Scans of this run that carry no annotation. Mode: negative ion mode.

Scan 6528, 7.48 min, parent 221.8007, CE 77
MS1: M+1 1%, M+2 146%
123.9023 100
221.8008 11

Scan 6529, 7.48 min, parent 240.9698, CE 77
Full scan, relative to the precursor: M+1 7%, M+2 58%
59.0139 100

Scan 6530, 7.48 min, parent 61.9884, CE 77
45.9935 8
61.9885 100

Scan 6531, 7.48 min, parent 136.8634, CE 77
64.0554 1
136.8630 100

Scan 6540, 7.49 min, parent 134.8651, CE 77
134.8379 1
134.8656 100
134.8925 2

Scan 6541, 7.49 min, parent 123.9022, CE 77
40.3925 1
57.8865 1
94.0302 1
106.1827 1
123.9023 100

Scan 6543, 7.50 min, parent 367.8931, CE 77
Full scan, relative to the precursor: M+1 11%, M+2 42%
60.9055 60
91.7226 55
103.6228 58
122.1947 63
172.7311 58
245.8782 100
269.0612 60
285.5855 64
359.5038 63

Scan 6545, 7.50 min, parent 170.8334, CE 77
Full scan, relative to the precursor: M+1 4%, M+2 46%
52.0196 1
143.9935 1
165.0896 1
170.8335 100

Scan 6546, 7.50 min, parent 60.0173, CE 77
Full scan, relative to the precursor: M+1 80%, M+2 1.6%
59.0140 1
60.0173 100

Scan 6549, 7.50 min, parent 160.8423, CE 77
42.6440 73
81.5960 69
95.3714 69
98.6724 60
114.8454 56
160.8422 100

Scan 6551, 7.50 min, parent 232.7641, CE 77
59.0139 7
132.8680 70
134.8655 100
232.7637 8

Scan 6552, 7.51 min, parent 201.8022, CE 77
61.9884 100
123.9025 13
179.8951 5

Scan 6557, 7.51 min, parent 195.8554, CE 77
61.9884 100

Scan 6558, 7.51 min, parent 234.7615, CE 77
59.0139 20
132.8680 17
134.8656 100
136.8630 48
234.7609 8

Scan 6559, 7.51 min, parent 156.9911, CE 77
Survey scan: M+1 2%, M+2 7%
59.0139 100
112.9225 27

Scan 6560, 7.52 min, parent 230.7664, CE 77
132.8680 100
230.7663 5

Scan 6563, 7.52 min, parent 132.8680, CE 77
132.8413 1
132.8681 100
132.8888 1

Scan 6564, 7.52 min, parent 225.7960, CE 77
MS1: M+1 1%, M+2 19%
123.9022 25
125.9000 100
127.8975 26
225.7961 19

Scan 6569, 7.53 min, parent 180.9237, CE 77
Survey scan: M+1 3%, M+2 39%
41.0146 12
83.0252 100
92.9771 4
112.9229 13
180.9239 20

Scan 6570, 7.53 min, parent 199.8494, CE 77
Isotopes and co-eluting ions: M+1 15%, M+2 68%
61.9884 100

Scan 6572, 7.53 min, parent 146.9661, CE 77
61.9885 100

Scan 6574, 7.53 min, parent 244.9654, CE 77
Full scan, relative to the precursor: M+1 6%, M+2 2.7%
59.0139 100
123.9027 7
146.9083 5

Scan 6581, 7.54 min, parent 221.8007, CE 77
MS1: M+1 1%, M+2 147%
123.9022 100
221.8005 18

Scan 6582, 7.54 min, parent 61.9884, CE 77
45.9935 8
61.9885 100

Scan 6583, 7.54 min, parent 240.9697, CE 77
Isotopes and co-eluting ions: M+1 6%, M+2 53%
59.0139 100

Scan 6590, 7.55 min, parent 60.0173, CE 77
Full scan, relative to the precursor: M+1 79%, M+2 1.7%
60.0173 100

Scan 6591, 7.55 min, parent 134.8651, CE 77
134.8382 1
134.8656 100

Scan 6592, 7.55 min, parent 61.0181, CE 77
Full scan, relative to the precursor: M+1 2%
61.0181 100

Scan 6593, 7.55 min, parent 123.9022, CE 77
55.0233 3
62.8945 2
79.0032 3
123.9023 100

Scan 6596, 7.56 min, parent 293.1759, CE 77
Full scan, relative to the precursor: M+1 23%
57.2584 10
105.2490 10
111.2405 11
220.1476 48
221.1549 100
236.1056 50
279.6735 11

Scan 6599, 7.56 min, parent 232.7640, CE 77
59.0139 4
132.8681 73
134.8655 100
232.7642 12

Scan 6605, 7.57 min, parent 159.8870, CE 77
61.9885 100
85.9880 4
113.8927 4
159.8868 21

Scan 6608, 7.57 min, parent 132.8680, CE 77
132.8418 1
132.8681 100
132.8947 1

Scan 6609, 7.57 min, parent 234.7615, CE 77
59.0139 16
132.8681 18
134.8655 100
136.8630 46
234.7620 10

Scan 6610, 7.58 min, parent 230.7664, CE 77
132.8681 100
230.7667 7

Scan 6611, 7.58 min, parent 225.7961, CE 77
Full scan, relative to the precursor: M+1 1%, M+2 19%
123.9023 26
125.9000 100
127.8975 23
225.7960 17

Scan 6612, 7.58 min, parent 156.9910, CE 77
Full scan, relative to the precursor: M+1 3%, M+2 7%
59.0139 100
112.9229 31

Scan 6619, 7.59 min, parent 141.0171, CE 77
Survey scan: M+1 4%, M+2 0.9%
59.0139 100

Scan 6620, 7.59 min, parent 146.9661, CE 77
45.9935 4
61.9885 100

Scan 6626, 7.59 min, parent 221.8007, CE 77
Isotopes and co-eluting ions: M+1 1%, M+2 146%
123.9023 100
221.8007 18

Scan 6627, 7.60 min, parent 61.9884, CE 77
45.9935 8
61.9885 100

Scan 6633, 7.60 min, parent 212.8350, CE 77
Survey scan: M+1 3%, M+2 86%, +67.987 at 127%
64.8909 6
114.9364 100
123.9021 36
172.9020 6
177.7951 6
212.8344 11

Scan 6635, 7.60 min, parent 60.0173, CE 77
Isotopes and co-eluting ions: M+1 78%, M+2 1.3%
60.0173 100

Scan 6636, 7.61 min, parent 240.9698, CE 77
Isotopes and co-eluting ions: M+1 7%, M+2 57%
59.0139 100

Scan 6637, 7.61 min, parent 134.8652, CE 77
134.8656 100
134.9078 1

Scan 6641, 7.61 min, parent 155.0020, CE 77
47.4616 100
54.5182 98
63.6223 98
64.9336 99

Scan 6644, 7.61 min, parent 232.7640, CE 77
59.0139 4
132.8681 76
134.8656 100
232.7639 12

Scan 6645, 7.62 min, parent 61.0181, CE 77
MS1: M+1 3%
61.0182 100

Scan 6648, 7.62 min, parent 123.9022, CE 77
46.9584 3
59.5961 3
68.6779 3
123.9023 100

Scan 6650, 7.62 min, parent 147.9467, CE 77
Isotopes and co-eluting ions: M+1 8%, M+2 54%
59.0139 8
70.0039 6
100.1705 7
103.9569 100

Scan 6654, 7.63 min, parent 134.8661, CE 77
134.8379 1
134.8656 100
134.9083 1

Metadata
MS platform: Thermo Orbitrap Exploris 240
Sample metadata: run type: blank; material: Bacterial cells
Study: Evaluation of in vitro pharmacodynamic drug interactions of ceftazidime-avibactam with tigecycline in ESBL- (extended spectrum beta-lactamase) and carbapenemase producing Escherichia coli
